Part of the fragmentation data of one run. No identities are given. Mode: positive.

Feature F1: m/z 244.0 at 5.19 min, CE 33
151.1 4
153.1 16
191.0 100
207.1 3
208.0 9
209.3 7
225.3 7
225.9 23
227.1 4

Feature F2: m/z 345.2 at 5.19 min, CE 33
247.3 15
271.3 3
298.3 3
299.2 6
309.3 5
313.2 5
315.3 3
326.5 14
327.3 100
328.4 16

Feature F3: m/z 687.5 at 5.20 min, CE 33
381.4 6
395.3 4
483.3 100
484.5 18
585.5 2

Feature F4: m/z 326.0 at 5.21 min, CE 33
215.1 23
229.1 15
233.2 28
269.2 45
293.2 91
294.2 17
306.8 16
307.4 37
308.5 60
309.2 100

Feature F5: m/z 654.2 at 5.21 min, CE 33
253.0 14
354.9 29
456.6 49
457.2 100
492.1 7

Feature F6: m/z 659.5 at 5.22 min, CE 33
395.2 6
497.4 100
498.4 24
557.4 2

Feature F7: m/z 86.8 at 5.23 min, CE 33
55.0 1
68.9 1
86.9 100

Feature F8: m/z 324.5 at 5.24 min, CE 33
99.9 27
113.0 7
221.3 11
261.3 9
280.4 8
287.4 22
288.3 22
305.4 32
306.4 100
307.4 15

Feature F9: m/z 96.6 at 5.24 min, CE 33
68.9 1
96.9 100

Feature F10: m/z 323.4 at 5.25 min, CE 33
99.8 28
113.0 8
221.2 11
280.3 9
286.4 13
287.4 19
288.4 19
304.3 9
305.3 44
306.4 100

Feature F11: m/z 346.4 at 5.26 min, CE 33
203.4 11
261.3 16
279.1 11
289.3 12
299.2 10
300.2 19
303.4 19
327.5 100
328.5 48
329.3 33

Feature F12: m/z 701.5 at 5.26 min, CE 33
395.3 9
396.3 2
497.4 100
498.4 23
599.4 3
683.4 4

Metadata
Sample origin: Nicotiana tabacum
Strain: White Burley
Material: leaf
Method: LC-MS positive ion mode, Thermo LTQ
Dataset: M-CMV infected Nicotiana tabacum
Repository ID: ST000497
